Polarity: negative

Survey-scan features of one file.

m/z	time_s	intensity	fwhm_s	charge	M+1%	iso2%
409.280	952	1.8e2	5	1	33	-
683.508	953	9.6e1	18	-	-	-
959.594	955	8.1e1	15	-	-	-
199.854	957	1.4e2	41	-	-	-
467.320	958	1.0e2	4	-	-	-
453.342	958	1.4e2	6	1	28	-
465.343	958	1.3e2	33	-	-	-
451.343	960	1.4e2	5	-	-	-
451.340	960	1.6e2	13	-	-	-
395.292	961	1.6e2	4	1	36	-
409.280	964	1.8e2	6	1	31	-
112.989	964	8.5e1	5	-	-	-
521.327	965	9.5e1	4	-	-	-
903.689	965	7.9e1	5	-	-	-
200.861	971	2.2e2	72	-	-	-
481.336	973	2.6e2	4	1	29	-
437.344	975	8.1e1	22	-	-	-
451.340	975	2.0e2	15	-	-	-
655.513	976	3.1e2	12	1	52	19
113.929	976	7.8e1	66	-	-	-
453.341	979	7.8e1	5	-	-	-
627.443	980	1.1e2	7	-	-	-
637.267	981	7.8e1	4	-	-	-
482.329	981	7.7e1	6	1	38	-
605.278	982	2.7e2	3	1	40	-
683.509	984	2.0e3	12	1	49	15
889.699	984	1.1e2	13	-	-	-
437.340	985	1.1e2	10	-	-	-
845.614	985	7.9e1	11	-	-	-
423.328	987	3.9e2	4	1	35	-
889.706	987	1.1e2	2	-	-	-
495.316	988	2.2e2	5	-	-	-
101.935	989	7.9e1	154	-	-	-
100.933	990	3.5e2	173	-	-	-
613.464	993	1.9e2	11	-	-	-
573.436	995	2.2e3	16	1	26	6
614.472	995	8.9e1	11	-	-	-
572.425	996	4.6e3	17	-	-	-
451.316	996	2.7e3	4	-	-	-
452.327	996	1.1e3	4	1	23	6
985.798	996	8.0e1	12	-	-	-
903.692	997	1.1e2	27	-	-	-
711.504	998	1.6e2	21	1	49	-
467.353	998	2.6e2	4	1	32	-
712.506	999	7.9e1	10	-	-	-
575.440	1001	8.1e1	7	-	-	-
846.616	1002	9.3e1	6	-	-	-
845.619	1002	1.5e2	24	1	72	-
873.678	1003	1.5e2	23	1	65	33
887.694	1003	8.4e2	33	1	67	28
1135.867	1003	2.5e2	4	-	-	-
831.621	1003	8.1e1	10	1	66	-
1033.770	1004	2.0e2	14	-	-	-
1091.837	1005	1.2e2	5	-	-	-
645.525	1006	1.0e2	7	1	52	-
423.331	1006	1.1e2	6	-	-	-
1136.855	1006	1.1e2	11	-	-	-
479.334	1010	9.8e1	9	-	-	-
902.693	1011	3.3e2	96	1	52	-
986.804	1011	1.2e2	20	1	47	-
466.347	1011	1.2e2	16	-	-	-
655.508	1011	1.0e2	29	-	-	-
1011.766	1011	8.4e1	4	1	73	-
919.688	1011	8.0e1	8	-	-	-
613.458	1012	8.5e1	8	-	-	-
1049.777	1012	8.2e1	8	1	76	-
801.589	1012	9.7e1	4	-	-	-
713.494	1012	9.0e1	11	-	-	-
805.621	1012	8.7e1	30	1	63	-
901.689	1013	5.0e2	102	-	-	-
885.669	1013	8.6e1	8	-	-	-
919.673	1013	8.2e1	9	-	-	-
645.535	1014	1.1e2	11	-	-	-
800.592	1014	8.3e1	18	-	-	-
1147.837	1014	8.1e1	4	-	-	-
585.395	1014	1.1e2	3	1	40	-
1011.776	1014	8.2e1	4	-	-	-
873.665	1015	1.0e2	11	-	-	-
437.340	1015	2.0e3	5	-	-	-
438.349	1015	8.0e2	4	1	18	-
697.510	1015	3.8e2	14	-	-	-
481.352	1015	1.1e2	3	-	-	-
699.515	1015	1.0e2	7	-	-	-
1123.854	1015	8.9e1	13	-	-	-
918.702	1015	8.3e1	8	-	-	-
1035.779	1016	1.4e2	17	-	-	-
699.524	1016	9.6e1	5	-	-	-
1149.865	1016	8.6e1	7	-	-	-
670.521	1018	1.2e2	17	-	-	-
693.536	1019	1.4e2	16	-	-	-
719.446	1019	1.9e2	4	1	60	-
1064.817	1019	8.9e1	5	-	-	-
791.497	1020	9.3e2	4	1	51	18
679.405	1020	1.8e2	3	1	46	-
577.443	1020	8.8e1	7	-	-	-
745.480	1020	1.0e2	7	-	-	-
571.383	1021	1.4e2	6	-	-	-
479.327	1022	1.4e2	13	-	-	-
800.592	1022	9.3e1	14	-	-	-
817.597	1022	8.9e1	7	-	-	-
